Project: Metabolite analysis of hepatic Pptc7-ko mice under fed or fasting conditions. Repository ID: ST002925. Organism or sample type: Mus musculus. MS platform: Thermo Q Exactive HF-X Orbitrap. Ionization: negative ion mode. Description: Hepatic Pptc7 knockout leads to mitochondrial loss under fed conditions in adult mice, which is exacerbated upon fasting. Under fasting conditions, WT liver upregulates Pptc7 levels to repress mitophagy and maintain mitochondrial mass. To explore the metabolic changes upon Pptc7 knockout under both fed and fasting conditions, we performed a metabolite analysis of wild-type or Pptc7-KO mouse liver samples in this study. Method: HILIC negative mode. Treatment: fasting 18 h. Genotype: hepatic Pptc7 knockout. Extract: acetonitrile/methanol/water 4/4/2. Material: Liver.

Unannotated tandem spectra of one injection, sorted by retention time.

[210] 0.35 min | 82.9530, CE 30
66.9581, int 364; 82.9530, int 10000

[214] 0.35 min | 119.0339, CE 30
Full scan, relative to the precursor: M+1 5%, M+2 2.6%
60.0287, int 229; 61.9872, int 2495; 65.9255, int 224; 79.9563, int 10000; 93.0335, int 252

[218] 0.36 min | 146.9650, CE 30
57.9745, int 118; 61.9554, int 175; 61.9872, int 10000; 146.9650, int 200

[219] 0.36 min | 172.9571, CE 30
76.9688, int 114; 154.8218, int 100; 154.9464, int 10000; 172.9571, int 1382

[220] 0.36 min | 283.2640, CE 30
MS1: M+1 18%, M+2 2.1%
283.1099, int 189; 283.2639, int 10000

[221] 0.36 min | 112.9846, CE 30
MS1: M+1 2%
68.9575, int 106; 68.9946, int 10000; 112.9845, int 886

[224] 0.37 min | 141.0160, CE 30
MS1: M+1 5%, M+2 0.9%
58.9833, int 252; 59.0127, int 10000; 59.0414, int 138; 59.0428, int 141; 82.0375, int 111; 121.0897, int 104

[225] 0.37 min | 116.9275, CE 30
99.9247, int 1039; 116.9275, int 10000

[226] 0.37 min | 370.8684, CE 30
274.8802, int 156; 292.8913, int 150; 352.8578, int 2333; 370.8684, int 10000

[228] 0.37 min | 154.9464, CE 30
58.9833, int 155; 59.0127, int 10000; 136.9358, int 211; 154.9464, int 3162

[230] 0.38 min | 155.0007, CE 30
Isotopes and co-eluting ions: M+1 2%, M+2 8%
58.9834, int 168; 59.0127, int 10000; 59.0414, int 132; 136.9357, int 250

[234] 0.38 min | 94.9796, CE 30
76.9252, int 105; 76.9689, int 10000; 79.9563, int 461; 94.9796, int 6094

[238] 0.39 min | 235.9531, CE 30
59.0128, int 1188; 61.9873, int 10000; 191.9831, int 111; 215.9121, int 102; 217.9090, int 1497

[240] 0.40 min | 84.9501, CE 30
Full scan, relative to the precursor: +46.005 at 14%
57.9923, int 66; 68.9552, int 290; 84.9502, int 10000

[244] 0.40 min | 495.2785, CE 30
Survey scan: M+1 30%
96.9590, int 381; 412.8246, int 760; 413.8243, int 125; 434.8062, int 558; 435.8058, int 111; 495.2782, int 10000

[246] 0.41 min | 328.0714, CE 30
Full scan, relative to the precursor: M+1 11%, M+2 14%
80.9641, int 813; 138.9518, int 189; 188.1106, int 10000; 328.0712, int 1790

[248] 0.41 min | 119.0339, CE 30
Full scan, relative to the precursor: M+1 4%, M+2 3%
61.9872, int 2148; 77.1463, int 257; 79.9563, int 10000; 83.9553, int 261

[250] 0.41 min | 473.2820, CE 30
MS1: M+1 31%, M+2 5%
457.2498, int 53; 473.2821, int 10000

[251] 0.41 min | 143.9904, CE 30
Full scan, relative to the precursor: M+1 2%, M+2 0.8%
61.9872, int 10000; 92.0594, int 139; 130.9589, int 131

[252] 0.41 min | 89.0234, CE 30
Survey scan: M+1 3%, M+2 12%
60.9920, int 57; 71.0127, int 285; 87.0077, int 163; 89.0233, int 10000

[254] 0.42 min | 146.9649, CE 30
61.9555, int 127; 61.9872, int 10000; 146.9653, int 188

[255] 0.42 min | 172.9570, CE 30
76.9688, int 100; 154.8218, int 110; 154.9465, int 10000; 172.9572, int 1399

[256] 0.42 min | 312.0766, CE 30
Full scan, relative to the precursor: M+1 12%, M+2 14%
63.9436, int 537; 80.9642, int 177; 126.1278, int 449; 138.9519, int 106; 172.1335, int 3345; 188.1108, int 10000; 220.0831, int 2062; 275.8803, int 3069; 293.8911, int 1608

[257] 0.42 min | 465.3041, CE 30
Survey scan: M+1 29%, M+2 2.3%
96.9590, int 2368; 465.3039, int 10000

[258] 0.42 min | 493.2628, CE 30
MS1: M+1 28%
96.9590, int 1164; 493.2630, int 10000

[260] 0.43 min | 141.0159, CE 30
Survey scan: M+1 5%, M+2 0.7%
58.6129, int 139; 59.0127, int 10000; 59.9531, int 100; 62.3576, int 113; 66.2693, int 120; 123.6001, int 121; 137.4167, int 112; 141.0198, int 1497

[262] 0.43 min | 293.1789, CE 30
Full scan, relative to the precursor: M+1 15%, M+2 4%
96.9590, int 1159; 232.9242, int 289; 274.8807, int 1588; 293.1790, int 10000

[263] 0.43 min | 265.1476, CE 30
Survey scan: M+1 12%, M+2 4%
96.9590, int 1721; 265.1476, int 10000

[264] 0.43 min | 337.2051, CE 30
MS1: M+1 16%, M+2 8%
80.9641, int 226; 96.9590, int 331; 254.9065, int 440; 255.2327, int 173; 337.2052, int 10000

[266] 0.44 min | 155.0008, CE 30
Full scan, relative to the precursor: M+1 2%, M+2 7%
58.9834, int 144; 59.0127, int 10000; 136.9357, int 161

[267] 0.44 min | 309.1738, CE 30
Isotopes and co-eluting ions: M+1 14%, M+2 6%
96.9590, int 453; 309.1740, int 10000

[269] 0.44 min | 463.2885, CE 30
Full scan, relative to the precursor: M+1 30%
96.8973, int 85; 96.9591, int 6660; 381.2312, int 99; 463.2887, int 10000

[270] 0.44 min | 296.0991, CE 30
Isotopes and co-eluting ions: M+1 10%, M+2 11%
126.1278, int 1531; 172.1335, int 10000

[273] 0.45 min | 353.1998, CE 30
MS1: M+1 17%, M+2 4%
96.9590, int 438; 353.1999, int 10000

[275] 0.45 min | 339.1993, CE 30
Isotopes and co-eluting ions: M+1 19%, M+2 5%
183.0099, int 53; 339.1995, int 10000

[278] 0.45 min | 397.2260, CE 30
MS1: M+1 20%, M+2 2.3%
96.9590, int 402; 188.1107, int 110; 220.0829, int 56; 254.9063, int 102; 314.8733, int 142; 378.8653, int 75; 397.2265, int 10000

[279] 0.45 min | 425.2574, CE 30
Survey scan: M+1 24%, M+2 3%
96.9590, int 344; 340.2030, int 120; 425.2577, int 10000

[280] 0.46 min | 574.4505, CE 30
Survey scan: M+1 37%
574.4509, int 10000

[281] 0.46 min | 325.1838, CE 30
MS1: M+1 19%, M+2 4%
183.0105, int 56; 325.1839, int 10000

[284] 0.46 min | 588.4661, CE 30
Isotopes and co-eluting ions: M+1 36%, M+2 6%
227.7539, int 52; 336.2212, int 1886; 350.2367, int 1566; 350.2613, int 64; 364.2531, int 64; 588.4671, int 10000

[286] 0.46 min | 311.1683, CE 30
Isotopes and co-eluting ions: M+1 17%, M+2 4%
183.0101, int 79; 274.8808, int 278; 292.8914, int 145; 311.1685, int 10000

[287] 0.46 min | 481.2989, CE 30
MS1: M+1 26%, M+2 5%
96.9590, int 460; 124.0062, int 101; 481.2991, int 10000

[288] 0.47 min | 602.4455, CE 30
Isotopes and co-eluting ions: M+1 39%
336.2212, int 931; 350.2367, int 10000; 364.2523, int 591; 602.4448, int 807

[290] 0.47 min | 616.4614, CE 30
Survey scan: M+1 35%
350.2367, int 10000; 364.2525, int 2568; 616.4592, int 1611

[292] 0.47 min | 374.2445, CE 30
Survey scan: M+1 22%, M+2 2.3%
374.2445, int 10000

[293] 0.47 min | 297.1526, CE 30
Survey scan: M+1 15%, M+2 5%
172.1334, int 73; 173.1369, int 178; 183.0103, int 93; 188.1107, int 83; 189.1143, int 298; 281.0153, int 80; 297.1526, int 10000

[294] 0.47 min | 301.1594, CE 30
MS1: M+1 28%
217.0715, int 161; 285.1348, int 103; 286.1360, int 379; 301.1597, int 10000

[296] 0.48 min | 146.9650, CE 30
61.9555, int 207; 61.9872, int 10000; 62.0180, int 116; 146.9651, int 162

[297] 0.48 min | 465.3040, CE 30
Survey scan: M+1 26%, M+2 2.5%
96.9591, int 1964; 465.3039, int 10000

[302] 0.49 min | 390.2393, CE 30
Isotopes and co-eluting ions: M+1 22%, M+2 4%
372.2295, int 53; 390.2398, int 10000

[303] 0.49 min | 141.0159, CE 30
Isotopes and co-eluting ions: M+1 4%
58.9836, int 114; 59.0127, int 10000; 114.9563, int 101; 141.0199, int 1595

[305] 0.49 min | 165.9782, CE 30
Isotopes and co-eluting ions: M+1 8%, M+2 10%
134.0060, int 174; 165.9782, int 10000

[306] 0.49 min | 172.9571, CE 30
76.9688, int 120; 154.9464, int 10000; 172.9571, int 1324

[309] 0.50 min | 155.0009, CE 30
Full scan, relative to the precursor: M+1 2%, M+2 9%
58.9834, int 173; 59.0127, int 10000; 136.9358, int 535

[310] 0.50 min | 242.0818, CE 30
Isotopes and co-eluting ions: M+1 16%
227.0583, int 506; 242.0819, int 10000

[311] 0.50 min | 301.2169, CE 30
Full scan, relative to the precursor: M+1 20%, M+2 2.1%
283.2065, int 290; 301.2170, int 10000

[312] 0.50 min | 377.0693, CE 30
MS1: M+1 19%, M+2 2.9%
253.1234, int 222; 297.1129, int 10000; 359.1534, int 148; 377.0698, int 8618

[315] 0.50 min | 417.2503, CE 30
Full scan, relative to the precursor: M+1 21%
59.0127, int 966; 80.9639, int 192; 96.9589, int 163; 124.0062, int 173; 132.9951, int 157; 316.8700, int 369; 319.0966, int 177; 337.1080, int 156; 374.2448, int 10000; 380.8628, int 159

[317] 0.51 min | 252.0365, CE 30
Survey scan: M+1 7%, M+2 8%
79.9563, int 118; 128.0707, int 10000; 252.0368, int 216

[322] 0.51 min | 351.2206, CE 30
59.0127, int 489; 79.9562, int 483; 80.9641, int 234; 94.9798, int 355; 199.0063, int 373; 256.0737, int 244; 271.0974, int 2720; 277.1805, int 282; 336.0307, int 1758; 351.2208, int 10000
